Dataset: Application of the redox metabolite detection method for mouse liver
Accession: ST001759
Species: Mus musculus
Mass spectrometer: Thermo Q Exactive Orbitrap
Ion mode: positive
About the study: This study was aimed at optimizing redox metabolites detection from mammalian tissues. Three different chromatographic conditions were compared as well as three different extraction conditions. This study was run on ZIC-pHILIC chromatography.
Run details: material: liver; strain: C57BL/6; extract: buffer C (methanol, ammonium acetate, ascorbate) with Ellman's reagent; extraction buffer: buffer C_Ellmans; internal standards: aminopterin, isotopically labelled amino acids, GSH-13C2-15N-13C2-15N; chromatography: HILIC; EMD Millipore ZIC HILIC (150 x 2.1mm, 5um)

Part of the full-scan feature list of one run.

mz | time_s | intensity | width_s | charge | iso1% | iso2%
192.159 | 147 | 5.6e5 | 7 | - | - | -
181.079 | 147 | 5.2e5 | 10 | - | - | -
461.168 | 147 | 4.6e5 | 4 | - | - | -
314.232 | 147 | 4.6e5 | 6 | - | - | -
839.258 | 147 | 3.0e5 | 4 | - | - | -
288.217 | 148 | 8.6e5 | 7 | - | - | -
239.148 | 148 | 5.0e5 | 7 | - | - | -
265.110 | 148 | 3.3e5 | 9 | - | - | -
238.094 | 150 | 5.6e5 | 15 | - | - | -
177.047 | 150 | 5.1e5 | 15 | - | - | -
205.041 | 150 | 5.0e5 | 15 | - | - | -
226.099 | 151 | 4.0e5 | 15 | - | - | -
240.078 | 152 | 2.5e7 | 19 | 1 | 12 | 31
209.073 | 152 | 6.9e5 | 15 | - | - | -
254.058 | 152 | 5.6e5 | 22 | - | - | -
237.105 | 154 | 3.5e6 | 19 | 1 | 11 | -
195.123 | 154 | 1.2e6 | 15 | 1 | 9 | -
195.057 | 154 | 8.1e5 | 15 | 1 | 12 | 32
242.094 | 155 | 5.3e5 | 21 | - | - | -
222.109 | 155 | 4.6e5 | 18 | - | - | -
221.111 | 157 | 7.4e7 | 21 | 1 | 13 | 5
252.078 | 158 | 4.4e5 | 22 | - | - | -
238.063 | 166 | 2.2e6 | 21 | 1 | 14 | 33
256.073 | 170 | 3.6e5 | 39 | 1 | 18 | 36
151.096 | 172 | 1.6e6 | 13 | 1 | 7 | -
402.131 | 172 | 4.7e5 | 19 | 1 | 22 | 34
168.123 | 172 | 4.1e5 | 12 | - | - | -
260.185 | 178 | 2.4e6 | 19 | 1 | 14 | -
430.126 | 179 | 1.3e6 | 31 | - | - | -
432.122 | 179 | 4.0e5 | 33 | 1 | 25 | -
316.211 | 179 | 3.5e5 | 21 | 1 | 15 | -
144.982 | 184 | 1.3e6 | 60 | - | - | -
146.980 | 184 | 5.9e5 | 52 | - | - | -
572.488 | 187 | 3.5e5 | 57 | - | - | -
155.081 | 187 | 3.3e5 | 19 | - | - | -
74.096 | 188 | 5.9e6 | 43 | - | - | -
311.164 | 188 | 3.8e5 | 300 | - | - | -
516.426 | 190 | 1.1e6 | 92 | 1 | 30 | 8
123.050 | 190 | 1.0e6 | 9 | - | - | -
544.457 | 190 | 8.6e5 | 72 | 1 | 35 | -
123.055 | 193 | 2.2e8 | 13 | 1 | 0 | -
124.058 | 193 | 1.5e7 | 13 | 1 | 3 | -
448.363 | 193 | 4.5e5 | 74 | 1 | 31 | -
79.041 | 193 | 3.0e5 | 13 | - | - | -
464.373 | 193 | 3.0e5 | 37 | 1 | 26 | -
438.092 | 194 | 4.1e5 | 19 | 1 | 19 | 41
154.050 | 194 | 3.7e5 | 15 | - | - | -
407.269 | 194 | 3.2e5 | 57 | - | - | -
436.342 | 194 | 3.2e5 | 55 | 1 | 35 | -
148.043 | 196 | 1.2e6 | 16 | - | - | -
123.059 | 196 | 9.2e5 | 16 | - | - | -
114.091 | 196 | 9.0e5 | 159 | - | - | -
416.110 | 197 | 4.0e6 | 37 | 1 | 20 | 30
153.066 | 197 | 2.1e6 | 18 | 1 | 8 | -
246.170 | 199 | 2.2e6 | 16 | 1 | 13 | -
136.062 | 200 | 4.0e5 | 19 | - | - | -
250.093 | 202 | 1.2e7 | 16 | 1 | 11 | 1
474.009 | 208 | 3.3e6 | 13 | 1 | 20 | 12
445.978 | 211 | 1.1e7 | 24 | 1 | 16 | 12
466.907 | 211 | 8.3e5 | 12 | 1 | 16 | 18
450.933 | 212 | 2.2e6 | 12 | 1 | 17 | 12
231.072 | 215 | 5.7e5 | 16 | - | - | -
188.066 | 215 | 4.4e5 | 15 | - | - | -
185.092 | 220 | 2.1e6 | 18 | 1 | 8 | -
413.137 | 221 | 5.8e5 | 26 | 1 | 22 | -
420.955 | 221 | 4.4e5 | 47 | 1 | 19 | -
377.145 | 224 | 3.5e5 | 21 | 1 | 20 | -
232.154 | 233 | 2.0e7 | 22 | 1 | 12 | 1
150.112 | 236 | 4.0e5 | 20 | - | - | -
809.978 | 239 | 1.1e6 | 23 | 1 | 36 | 23
414.006 | 240 | 4.3e7 | 23 | 1 | 16 | 8
442.037 | 240 | 9.9e5 | 25 | 1 | 19 | -
378.968 | 240 | 4.0e5 | 23 | 1 | 20 | 11
172.097 | 247 | 5.2e5 | 22 | 1 | 11 | -
276.180 | 249 | 5.0e5 | 19 | 1 | 15 | -
391.284 | 249 | 4.8e5 | 373 | - | - | -
268.104 | 250 | 1.2e7 | 19 | 1 | 11 | 1
418.961 | 250 | 5.4e6 | 47 | 1 | 16 | -
814.933 | 250 | 1.7e6 | 48 | 1 | 37 | 23
434.935 | 252 | 9.1e5 | 48 | 1 | 17 | 16
239.139 | 252 | 3.7e5 | 171 | - | - | -
190.107 | 252 | 3.5e5 | 153 | - | - | -
180.087 | 255 | 6.2e5 | 32 | 1 | 7 | -
217.118 | 255 | 4.6e5 | 21 | 1 | 10 | -
220.118 | 261 | 4.7e6 | 21 | 1 | 10 | 1
271.092 | 268 | 4.3e5 | 19 | 1 | 13 | -
136.062 | 271 | 2.8e6 | 19 | 1 | 7 | -
166.086 | 274 | 2.0e6 | 6 | - | - | -
416.110 | 283 | 1.7e6 | 27 | 1 | 20 | 30
114.066 | 283 | 1.6e6 | 19 | 1 | 4 | -
218.139 | 284 | 7.5e6 | 21 | 1 | 11 | 1
141.066 | 287 | 1.6e6 | 24 | 1 | 7 | -
120.081 | 293 | 1.4e7 | 21 | 1 | 8 | -
166.086 | 295 | 2.2e7 | 16 | 1 | 10 | -
103.054 | 295 | 3.2e5 | 18 | - | - | -
176.113 | 296 | 1.3e6 | 19 | - | - | -
413.138 | 296 | 1.1e6 | 21 | 1 | 23 | 5
129.105 | 296 | 5.7e5 | 19 | - | - | -
158.118 | 298 | 8.4e6 | 19 | 1 | 8 | -
137.046 | 298 | 2.0e6 | 4 | - | - | -
413.124 | 298 | 4.2e5 | 21 | 1 | 14 | -
276.180 | 304 | 1.2e6 | 21 | 1 | 15 | -
254.125 | 305 | 7.1e5 | 21 | 1 | 11 | -
427.074 | 310 | 7.7e5 | 25 | 1 | 18 | -
137.046 | 313 | 2.1e7 | 18 | 1 | 6 | -
182.104 | 313 | 9.4e5 | 21 | 1 | 9 | -
138.043 | 317 | 3.2e5 | 21 | - | - | -
132.102 | 319 | 2.2e6 | 6 | - | - | -
144.102 | 319 | 2.0e6 | 6 | - | - | -
159.028 | 319 | 6.8e5 | 22 | 1 | 6 | -
436.342 | 323 | 3.0e5 | 109 | - | - | -
132.102 | 326 | 7.8e6 | 7 | - | - | -
86.096 | 329 | 2.5e6 | 9 | - | - | -
74.097 | 332 | 3.1e6 | 14 | - | - | -
262.165 | 332 | 9.3e5 | 21 | 1 | 14 | -
144.102 | 334 | 1.4e7 | 18 | 1 | 8 | -
132.102 | 337 | 1.2e7 | 17 | 1 | 6 | -
86.096 | 337 | 3.4e6 | 15 | 1 | 6 | -
496.340 | 340 | 3.2e5 | 6 | - | - | -
130.159 | 343 | 1.2e6 | 145 | - | - | -
138.049 | 344 | 7.0e5 | 8 | - | - | -
85.028 | 344 | 3.1e5 | 8 | - | - | -
130.159 | 347 | 1.2e6 | 205 | - | - | -
204.133 | 352 | 8.2e5 | 19 | 1 | 12 | 105
204.110 | 352 | 4.2e5 | 15 | - | - | -
205.120 | 352 | 3.4e5 | 16 | - | - | -
198.087 | 353 | 4.9e6 | 12 | 1 | 10 | -
162.076 | 353 | 1.3e6 | 21 | - | - | -
219.097 | 353 | 1.1e6 | 10 | 1 | 12 | -
432.087 | 353 | 8.4e5 | 12 | 1 | 17 | -
204.123 | 355 | 1.3e8 | 21 | 1 | 10 | 1
410.105 | 355 | 7.4e5 | 12 | 1 | 22 | -
496.340 | 355 | 6.4e5 | 6 | 1 | 33 | -
362.217 | 355 | 5.6e5 | 12 | 1 | 17 | -
85.028 | 355 | 4.8e5 | 15 | - | - | -
137.046 | 356 | 3.2e7 | 12 | 1 | 5 | -
138.043 | 356 | 4.6e5 | 18 | - | - | -
145.050 | 356 | 3.0e5 | 18 | - | - | -
269.088 | 358 | 8.9e6 | 21 | 1 | 12 | 2
291.070 | 358 | 4.7e6 | 24 | 1 | 11 | -
118.081 | 358 | 1.5e6 | 18 | - | - | -
307.043 | 358 | 1.3e6 | 24 | 1 | 12 | 10
204.113 | 358 | 8.8e5 | 21 | - | - | -
559.150 | 358 | 8.6e5 | 15 | 1 | 25 | -
314.146 | 358 | 7.4e5 | 24 | - | - | -
321.202 | 358 | 6.7e5 | 12 | - | - | -
118.051 | 358 | 5.2e5 | 24 | - | - | -
141.066 | 358 | 5.2e5 | 12 | - | - | -
139.119 | 358 | 5.2e5 | 16 | - | - | -
537.168 | 358 | 3.2e5 | 15 | - | - | -
130.086 | 359 | 3.8e5 | 30 | - | - | -
118.121 | 361 | 5.3e5 | 13 | - | - | -
118.096 | 361 | 4.0e5 | 18 | - | - | -
118.082 | 362 | 2.6e6 | 9 | - | - | -
118.100 | 362 | 3.3e5 | 13 | - | - | -
118.097 | 362 | 3.3e5 | 12 | - | - | -
118.092 | 364 | 1.9e6 | 12 | 1 | 13 | 95
118.093 | 364 | 9.1e5 | 10 | - | - | -
114.091 | 365 | 9.4e5 | 126 | - | - | -
118.086 | 366 | 3.7e8 | 19 | 1 | 0 | -
119.090 | 366 | 2.1e7 | 19 | 1 | 2 | -
235.165 | 366 | 4.1e6 | 13 | 1 | 13 | -
133.032 | 368 | 1.2e6 | 18 | - | - | -
104.053 | 368 | 3.5e5 | 15 | - | - | -
150.058 | 369 | 5.2e6 | 18 | 1 | 6 | 5
118.090 | 369 | 1.5e6 | 24 | - | - | -
156.072 | 371 | 5.8e5 | 18 | - | - | -
188.071 | 372 | 4.3e6 | 21 | 1 | 13 | -
211.069 | 372 | 1.7e6 | 15 | 1 | 8 | -
234.145 | 372 | 3.5e5 | 16 | - | - | -
189.087 | 374 | 6.1e6 | 16 | 1 | 8 | 1
205.097 | 374 | 4.0e6 | 21 | 1 | 13 | -
130.050 | 374 | 2.7e6 | 16 | 1 | 5 | -
248.149 | 375 | 1.5e7 | 19 | 1 | 12 | 1
172.060 | 375 | 1.0e6 | 16 | 1 | 9 | -
139.050 | 384 | 3.6e5 | 20 | - | - | -
138.055 | 390 | 9.9e6 | 23 | 1 | 7 | -
157.061 | 392 | 4.8e6 | 18 | 1 | 7 | 1
74.096 | 401 | 3.9e6 | 9 | - | - | -
261.144 | 404 | 4.3e5 | 18 | 1 | 10 | -
74.096 | 407 | 3.8e6 | 8 | - | - | -
204.134 | 409 | 1.2e6 | 20 | 1 | 9 | -
282.119 | 409 | 3.7e5 | 23 | 1 | 12 | -
148.097 | 412 | 4.8e5 | 21 | - | - | -
104.071 | 413 | 3.5e6 | 20 | 1 | 5 | -
170.093 | 415 | 2.0e6 | 8 | - | - | -
127.050 | 415 | 3.2e5 | 18 | - | - | -
304.102 | 418 | 2.9e5 | 15 | 1 | 14 | -
302.160 | 421 | 4.6e5 | 18 | 1 | 15 | 9
124.087 | 421 | 4.3e5 | 29 | - | - | -
170.093 | 422 | 3.4e6 | 14 | 1 | 7 | -
130.086 | 422 | 1.4e6 | 21 | 1 | 6 | -
616.176 | 422 | 5.6e5 | 68 | 1 | 38 | 9
368.094 | 422 | 4.5e5 | 18 | 1 | 14 | -
118.086 | 424 | 1.2e7 | 21 | 1 | 6 | -
304.175 | 424 | 5.3e6 | 17 | 1 | 14 | 2
72.081 | 424 | 1.8e6 | 18 | 1 | 6 | -
238.099 | 430 | 1.3e6 | 54 | 1 | 15 | -
224.084 | 431 | 7.8e5 | 50 | 1 | 13 | 30
284.099 | 431 | 4.0e5 | 18 | 1 | 13 | -
152.057 | 431 | 3.1e5 | 21 | - | - | -
786.164 | 434 | 1.3e6 | 17 | 1 | 31 | 8
166.072 | 436 | 4.9e5 | 27 | 1 | 7 | -
74.096 | 437 | 5.4e6 | 36 | - | - | -
240.109 | 439 | 5.7e5 | 24 | 1 | 6 | -
116.071 | 446 | 3.3e7 | 18 | 1 | 0 | 1
117.074 | 446 | 2.1e6 | 18 | 1 | 2 | -
122.084 | 446 | 1.7e6 | 17 | - | - | -
588.110 | 446 | 6.7e5 | 15 | 1 | 17 | -
70.065 | 446 | 6.7e5 | 17 | 1 | 8 | -
133.061 | 446 | 4.5e5 | 18 | - | - | -
291.105 | 446 | 4.5e5 | 15 | 1 | 13 | -
115.050 | 446 | 3.1e5 | 17 | - | - | -
182.081 | 449 | 7.1e6 | 18 | 1 | 9 | 1
136.076 | 449 | 1.4e6 | 18 | 1 | 10 | -
160.097 | 449 | 1.3e6 | 17 | 1 | 8 | -
123.044 | 449 | 5.4e5 | 18 | 1 | 8 | -
119.049 | 449 | 3.5e5 | 17 | - | - | -
165.055 | 451 | 1.7e6 | 18 | - | - | -
123.055 | 451 | 1.0e6 | 68 | 1 | 7 | -
153.041 | 451 | 9.1e5 | 18 | 1 | 6 | -
285.083 | 451 | 8.9e5 | 17 | 1 | 11 | -
307.065 | 451 | 8.0e5 | 17 | 1 | 12 | -
189.123 | 451 | 5.0e5 | 17 | 1 | 9 | 12
192.108 | 451 | 4.8e5 | 18 | - | - | -
75.100 | 451 | 3.2e5 | 77 | - | - | -
147.044 | 451 | 3.2e5 | 17 | - | - | -
218.113 | 454 | 4.3e5 | 20 | - | - | -
146.081 | 455 | 1.3e6 | 8 | - | - | -
334.186 | 455 | 1.2e6 | 15 | 1 | 16 | 3
240.096 | 457 | 5.4e5 | 50 | - | - | -
162.112 | 461 | 6.6e6 | 5 | - | - | -
146.081 | 463 | 1.8e6 | 12 | 1 | 7 | -
143.082 | 463 | 1.3e6 | 18 | 1 | 7 | -
163.116 | 464 | 1.9e6 | 5 | - | - | -
161.092 | 464 | 6.0e5 | 18 | - | - | -
74.096 | 466 | 6.1e6 | 8 | - | - | -
209.003 | 469 | 3.2e5 | 20 | - | - | -
74.096 | 470 | 7.5e6 | 10 | 1 | 5 | -
371.113 | 470 | 7.0e5 | 16 | 1 | 16 | -
419.160 | 470 | 3.1e5 | 32 | 1 | 18 | -
290.159 | 472 | 6.1e6 | 13 | 1 | 14 | 2
162.119 | 473 | 8.0e5 | 18 | - | - | -
160.133 | 475 | 1.2e7 | 7 | - | - | -
418.157 | 475 | 1.6e6 | 35 | - | - | -
162.103 | 475 | 3.4e5 | 18 | - | - | -
74.096 | 476 | 7.8e6 | 69 | 1 | 5 | -
162.112 | 478 | 1.3e8 | 13 | 1 | 8 | 1
146.118 | 478 | 3.0e6 | 9 | - | - | -
810.133 | 478 | 1.1e6 | 13 | 1 | 27 | 10
243.109 | 478 | 3.9e5 | 21 | 1 | 15 | -
307.095 | 478 | 3.8e5 | 15 | 1 | 13 | -
163.110 | 479 | 4.6e5 | 16 | - | - | -
160.133 | 481 | 1.6e7 | 11 | 1 | 8 | 1
204.123 | 481 | 1.2e6 | 6 | - | - | -
198.089 | 481 | 4.9e5 | 13 | - | - | -
144.102 | 481 | 4.6e5 | 18 | - | - | -
221.110 | 481 | 4.0e5 | 72 | 1 | 18 | -
137.046 | 481 | 3.7e5 | 7 | - | - | -
136.062 | 481 | 3.4e5 | 22 | - | - | -
385.129 | 482 | 9.1e6 | 15 | 1 | 15 | 5
175.108 | 482 | 1.5e6 | 16 | 1 | 7 | -
407.110 | 482 | 4.1e5 | 18 | 1 | 19 | -
319.005 | 484 | 2.4e6 | 18 | 1 | 12 | 10
129.066 | 484 | 1.3e6 | 17 | 1 | 7 | -
247.129 | 484 | 8.0e5 | 15 | 1 | 11 | -
247.057 | 488 | 1.3e6 | 15 | 1 | 7 | -
269.039 | 488 | 3.5e5 | 15 | - | - | -
104.071 | 490 | 1.3e6 | 15 | - | - | -
259.092 | 490 | 1.1e6 | 15 | 1 | 11 | -
334.186 | 490 | 5.0e5 | 14 | 1 | 18 | -
131.082 | 491 | 3.3e5 | 17 | - | - | -
574.095 | 496 | 1.4e6 | 15 | 1 | 19 | 5
276.144 | 497 | 4.3e6 | 14 | 1 | 13 | 2
118.086 | 500 | 1.5e7 | 20 | 1 | 6 | -
100.076 | 500 | 1.0e6 | 17 | 1 | 6 | -
87.044 | 500 | 3.8e5 | 17 | - | - | -
205.068 | 503 | 1.1e6 | 17 | 1 | 7 | -
262.128 | 503 | 7.6e5 | 15 | 1 | 9 | -
322.106 | 506 | 8.2e5 | 18 | 1 | 13 | 4
90.055 | 506 | 4.6e5 | 17 | - | - | -
204.123 | 508 | 1.1e6 | 6 | 1 | 10 | -
233.063 | 508 | 8.6e5 | 20 | 1 | 8 | -
171.113 | 508 | 4.6e5 | 220 | - | - | -
406.132 | 508 | 3.0e5 | 18 | 1 | 17 | -
248.113 | 509 | 2.1e6 | 14 | 1 | 12 | -
234.077 | 511 | 1.0e6 | 12 | 1 | 7 | 5
400.132 | 511 | 4.3e5 | 14 | 1 | 18 | -
214.032 | 511 | 2.9e5 | 17 | - | - | -
203.053 | 513 | 9.5e6 | 13 | 1 | 6 | 1
244.079 | 513 | 1.0e6 | 12 | 1 | 10 | -
241.129 | 513 | 5.8e5 | 10 | 1 | 10 | -
307.026 | 513 | 5.7e5 | 21 | - | - | -
232.043 | 513 | 5.3e5 | 19 | - | - | -
263.073 | 513 | 4.2e5 | 13 | - | - | -
134.081 | 513 | 3.4e5 | 13 | - | - | -
241.029 | 513 | 3.4e5 | 15 | - | - | -
141.999 | 513 | 3.4e5 | 21 | - | - | -
156.077 | 514 | 1.5e7 | 4 | - | - | -
174.087 | 514 | 3.8e5 | 15 | - | - | -
616.176 | 514 | 3.8e5 | 27 | - | - | -
129.066 | 515 | 3.0e5 | 16 | - | - | -
120.065 | 517 | 6.2e6 | 7 | 1 | 4 | -
219.047 | 517 | 4.6e6 | 12 | 1 | 7 | 2
191.103 | 517 | 4.6e5 | 13 | - | - | -
332.095 | 517 | 3.7e5 | 12 | - | - | -
157.080 | 518 | 4.7e6 | 6 | - | - | -
391.101 | 518 | 1.4e6 | 24 | 1 | 14 | 4
102.055 | 518 | 8.1e5 | 18 | - | - | -
74.060 | 518 | 5.9e5 | 16 | - | - | -
390.105 | 518 | 3.8e5 | 24 | - | - | -
371.042 | 518 | 3.4e5 | 22 | - | - | -
415.076 | 518 | 3.2e5 | 18 | - | - | -
431.070 | 518 | 3.1e5 | 13 | - | - | -
355.068 | 520 | 2.4e6 | 21 | 1 | 11 | 4
212.095 | 520 | 2.3e6 | 187 | - | - | -
132.077 | 521 | 2.3e6 | 4 | - | - | -
441.163 | 523 | 1.2e7 | 15 | 1 | 20 | 3
156.077 | 524 | 1.1e8 | 10 | - | - | -
290.134 | 524 | 9.5e6 | 18 | 1 | 12 | -
312.116 | 524 | 7.9e5 | 13 | 1 | 12 | -
213.098 | 524 | 4.8e5 | 22 | - | - | -
110.071 | 527 | 7.6e6 | 12 | 1 | 9 | -
666.132 | 527 | 3.4e6 | 15 | 1 | 28 | 6
688.113 | 527 | 4.3e5 | 15 | 1 | 33 | -
156.077 | 529 | 1.2e8 | 9 | 1 | 7 | -
165.088 | 529 | 2.4e6 | 18 | - | - | -
157.074 | 529 | 1.4e6 | 18 | 1 | 6 | -
386.146 | 529 | 5.3e5 | 24 | - | - | -
367.065 | 529 | 4.7e5 | 13 | - | - | -
276.191 | 529 | 4.0e5 | 13 | - | - | -
90.055 | 530 | 6.5e6 | 6 | - | - | -
306.154 | 530 | 2.5e6 | 13 | 1 | 15 | -
118.079 | 530 | 3.6e5 | 16 | - | - | -
132.071 | 530 | 3.1e5 | 9 | - | - | -
252.077 | 532 | 5.2e5 | 10 | - | - | -
132.066 | 533 | 3.8e6 | 15 | 1 | 5 | -
344.146 | 533 | 1.3e6 | 12 | 1 | 15 | -
204.044 | 533 | 8.3e5 | 40 | 1 | 11 | -
210.089 | 533 | 6.4e5 | 16 | - | - | -
387.070 | 533 | 4.8e5 | 9 | - | - | -
333.086 | 535 | 4.2e7 | 68 | 1 | 11 | 4
280.092 | 535 | 6.6e5 | 16 | - | - | -
180.087 | 535 | 5.0e5 | 41 | - | - | -
162.076 | 535 | 4.9e5 | 43 | - | - | -
199.021 | 535 | 4.2e5 | 12 | - | - | -
91.058 | 535 | 3.4e5 | 16 | - | - | -
132.077 | 536 | 7.1e7 | 16 | 1 | 0 | -
133.080 | 536 | 2.6e6 | 18 | - | - | -
136.061 | 536 | 1.4e6 | 6 | - | - | -
133.074 | 536 | 6.8e5 | 16 | - | - | -
350.180 | 536 | 6.5e5 | 15 | 1 | 18 | -
523.048 | 536 | 4.9e5 | 26 | - | - | -
114.066 | 536 | 4.7e5 | 16 | - | - | -
247.129 | 536 | 3.1e5 | 15 | - | - | -
130.050 | 538 | 2.9e6 | 4 | - | - | -
127.032 | 538 | 3.5e5 | 16 | - | - | -
258.091 | 538 | 3.2e5 | 7 | - | - | -
442.128 | 538 | 3.2e5 | 13 | - | - | -
230.096 | 539 | 3.3e7 | 16 | 1 | 10 | 5
90.055 | 539 | 1.0e7 | 12 | - | - | -
248.095 | 539 | 6.0e5 | 15 | - | - | -
125.000 | 539 | 4.2e5 | 12 | - | - | -
258.110 | 541 | 1.7e8 | 16 | 1 | 9 | 1
259.107 | 541 | 5.2e5 | 15 | - | - | -
126.017 | 541 | 4.6e5 | 9 | - | - | -
559.157 | 541 | 4.6e5 | 10 | - | - | -
134.081 | 541 | 3.2e5 | 15 | - | - | -
186.106 | 542 | 2.5e6 | 16 | 1 | 10 | 5
104.107 | 542 | 8.9e5 | 15 | - | - | -
231.093 | 542 | 3.6e5 | 16 | - | - | -
348.070 | 544 | 1.7e8 | 15 | 1 | 11 | 2
136.062 | 544 | 4.1e6 | 10 | 1 | 6 | -
426.047 | 544 | 1.0e6 | 15 | 1 | 19 | -
177.039 | 544 | 9.0e5 | 16 | - | - | -
695.133 | 544 | 7.5e5 | 12 | 1 | 30 | -
370.052 | 544 | 5.4e5 | 19 | - | - | -
97.029 | 544 | 5.4e5 | 15 | - | - | -
198.097 | 544 | 5.3e5 | 35 | - | - | -
184.073 | 544 | 4.1e5 | 19 | - | - | -
129.066 | 545 | 1.7e6 | 19 | - | - | -
170.058 | 545 | 1.4e6 | 15 | - | - | -
233.113 | 545 | 1.1e6 | 15 | 1 | 11 | -
108.011 | 545 | 8.6e5 | 10 | - | - | -
148.004 | 545 | 8.4e5 | 26 | - | - | -
126.017 | 545 | 7.5e5 | 13 | - | - | -
723.114 | 545 | 6.3e5 | 15 | 1 | 28 | 23
167.048 | 545 | 6.2e5 | 19 | - | - | -
130.044 | 545 | 3.8e5 | 13 | - | - | -
848.127 | 545 | 3.7e5 | 12 | - | - | -
98.984 | 545 | 3.5e5 | 12 | - | - | -
127.021 | 546 | 7.2e5 | 19 | - | - | -
598.099 | 546 | 6.9e5 | 13 | - | - | -
751.094 | 546 | 5.8e5 | 13 | - | - | -
382.115 | 546 | 3.3e5 | 21 | - | - | -
126.022 | 548 | 9.9e7 | 15 | 1 | 0 | 5
251.036 | 548 | 5.7e6 | 15 | - | - | -
127.025 | 548 | 2.4e6 | 18 | - | - | -
501.066 | 548 | 1.6e6 | 15 | - | - | -
626.080 | 548 | 1.0e6 | 16 | 1 | 20 | 25
